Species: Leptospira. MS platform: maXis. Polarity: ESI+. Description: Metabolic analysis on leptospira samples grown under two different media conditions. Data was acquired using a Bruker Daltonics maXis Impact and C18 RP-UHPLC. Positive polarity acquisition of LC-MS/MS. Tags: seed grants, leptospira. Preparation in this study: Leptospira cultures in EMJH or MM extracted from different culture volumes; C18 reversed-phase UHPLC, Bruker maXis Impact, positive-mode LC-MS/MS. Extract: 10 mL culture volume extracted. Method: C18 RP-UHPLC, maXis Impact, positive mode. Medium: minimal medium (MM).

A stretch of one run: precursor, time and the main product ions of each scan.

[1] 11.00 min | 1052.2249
strong (>30%): 309.281 1052.224
medium (5-30%): 283.264 310.284 1048.220 1048.725 1049.231
weak (<5%): 265.256 1049.743

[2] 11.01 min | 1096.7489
strong (>30%): 309.281
medium (5-30%): 283.266 310.284 1093.264 1093.767 1096.753
weak (<5%): 1094.271

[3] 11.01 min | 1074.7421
strong (>30%): 309.281
medium (5-30%): 265.255 283.265 310.284 1071.252 1071.753 1074.738
weak (<5%): 133.087 1072.263

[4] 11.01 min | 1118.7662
strong (>30%): 309.281 1118.767
medium (5-30%): 283.266 310.284 1115.279 1115.783 1116.284
weak (<5%): 265.255

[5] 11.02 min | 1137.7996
strong (>30%): 309.281
medium (5-30%): 133.087 283.266 310.284 1137.797
weak (<5%): 1136.274

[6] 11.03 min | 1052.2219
strong (>30%): 309.281 1052.224
medium (5-30%): 265.255 283.265 310.285 1048.721 1049.235 1049.744
weak (<5%): 1048.219

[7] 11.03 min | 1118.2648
strong (>30%): 309.281 1118.264
medium (5-30%): 283.264 310.284 1115.279 1115.781 1116.287
weak (<5%): 133.087 265.256 1114.768

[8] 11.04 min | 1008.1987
strong (>30%): 309.281 1008.198
medium (5-30%): 265.256 283.266 310.284 1004.192 1004.696 1005.202 1005.714 1006.694
weak (<5%): 284.267

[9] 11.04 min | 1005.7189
strong (>30%): 309.281
medium (5-30%): 265.255 283.265 284.268 310.285 1003.692 1004.199
weak (<5%): 133.088 1005.714

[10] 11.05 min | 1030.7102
strong (>30%): 309.281
medium (5-30%): 265.255 283.265 310.284 1027.219 1027.734 1030.714
weak (<5%): 284.268

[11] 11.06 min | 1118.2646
strong (>30%): 309.281 1118.265
medium (5-30%): 283.265 310.284 1115.281 1115.784 1116.288

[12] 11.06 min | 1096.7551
strong (>30%): 309.281 1096.753
medium (5-30%): 283.266 310.284 1093.266 1093.770
weak (<5%): 133.088 311.290 1094.272

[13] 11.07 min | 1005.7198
strong (>30%): 309.281
medium (5-30%): 283.266 284.267 310.284 1003.689 1004.190
weak (<5%): 1005.717

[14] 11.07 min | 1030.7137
strong (>30%): 309.281
medium (5-30%): 265.255 283.266 310.284 1027.218 1027.730 1030.711

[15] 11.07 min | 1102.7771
strong (>30%): 283.264 309.281
medium (5-30%): 133.087 284.269 310.285
weak (<5%): 1102.777

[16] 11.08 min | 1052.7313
strong (>30%): 309.281
medium (5-30%): 265.255 283.265 310.284 1049.237 1052.726
weak (<5%): 1049.745

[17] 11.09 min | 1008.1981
strong (>30%): 309.281 1008.199
medium (5-30%): 265.254 283.265 310.284 1004.201 1004.699 1005.209 1006.695
weak (<5%): 284.270

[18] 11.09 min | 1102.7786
strong (>30%): 283.265 309.281
medium (5-30%): 133.086 284.270 310.284
weak (<5%): 1102.773

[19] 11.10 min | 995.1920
strong (>30%): 283.265 309.281 995.187
medium (5-30%): 284.269 310.284
weak (<5%): 992.706 993.682

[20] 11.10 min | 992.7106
strong (>30%): 283.266 309.281
medium (5-30%): 265.255 284.268 310.283
weak (<5%): 992.719

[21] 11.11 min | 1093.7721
strong (>30%): 309.281
medium (5-30%): 283.265 310.284 1093.770
weak (<5%): 265.255 1091.744 1092.250

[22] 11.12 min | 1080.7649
strong (>30%): 283.265 309.281
medium (5-30%): 284.268 310.285
weak (<5%): 133.087 311.289 1080.762

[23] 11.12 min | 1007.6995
strong (>30%): 309.281 1007.695
medium (5-30%): 265.254 283.266 310.285 1003.699 1004.196 1004.700 1005.206 1005.709
weak (<5%): 284.270

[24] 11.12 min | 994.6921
strong (>30%): 283.265 309.281 994.691
medium (5-30%): 265.256 284.268 310.285 992.708
weak (<5%): 133.088

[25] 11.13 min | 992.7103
strong (>30%): 283.265 309.281
medium (5-30%): 265.254 284.268 310.285
weak (<5%): 992.707

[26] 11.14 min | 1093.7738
strong (>30%): 309.281
medium (5-30%): 283.266 310.284 1092.245 1093.765
weak (<5%): 133.087 265.255 1091.748

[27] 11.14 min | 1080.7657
strong (>30%): 283.265 309.281
medium (5-30%): 133.087 284.269 310.284
weak (<5%): 311.290 1080.761

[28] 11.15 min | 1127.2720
strong (>30%): 283.266 309.281 1127.269
medium (5-30%): 133.087 284.267 310.285
weak (<5%): 1124.795

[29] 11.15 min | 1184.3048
strong (>30%): 309.281 1184.306
medium (5-30%): 133.087 283.267 310.284 1181.324 1181.820 1182.326
weak (<5%): 311.290

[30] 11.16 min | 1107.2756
strong (>30%): 309.281 1104.753 1105.256 1105.757
medium (5-30%): 133.087 283.265 284.268 310.285
weak (<5%): 311.291

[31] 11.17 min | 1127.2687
strong (>30%): 283.265 309.281 1127.267
medium (5-30%): 133.087 284.269 310.285
weak (<5%): 1096.250 1124.287 1124.788 1125.756

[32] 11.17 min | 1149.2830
strong (>30%): 283.265 309.280 1149.281
medium (5-30%): 133.088 284.268 310.284 1146.800 1147.302 1147.780
weak (<5%): 311.291 1118.260 1146.292

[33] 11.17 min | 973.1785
strong (>30%): 309.280 973.178
medium (5-30%): 283.265 284.269 310.284 971.677
weak (<5%): 133.086 265.255

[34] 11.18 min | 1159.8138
strong (>30%): 309.281
medium (5-30%): 133.087 283.264 310.284 1159.806
weak (<5%): 1157.782 1158.290

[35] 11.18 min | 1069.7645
strong (>30%): 309.281
medium (5-30%): 283.264 310.284

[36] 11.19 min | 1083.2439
strong (>30%): 283.265 309.281 1083.243
medium (5-30%): 133.087 284.268 310.284
weak (<5%): 265.255 311.290 1080.761

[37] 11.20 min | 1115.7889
strong (>30%): 309.280
medium (5-30%): 283.264 310.284 1115.778
weak (<5%): 1113.762 1114.261

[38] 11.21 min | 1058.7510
strong (>30%): 283.265 309.281
medium (5-30%): 133.087 284.270 310.283

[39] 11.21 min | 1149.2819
strong (>30%): 283.265 309.281 1149.283
medium (5-30%): 133.087 284.269 310.284 1146.797 1147.302
weak (<5%): 311.290 1117.762 1118.263 1146.304

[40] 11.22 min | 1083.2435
strong (>30%): 283.266 309.280 1083.241
medium (5-30%): 284.269 310.284
weak (<5%): 133.087 1080.761 1081.266
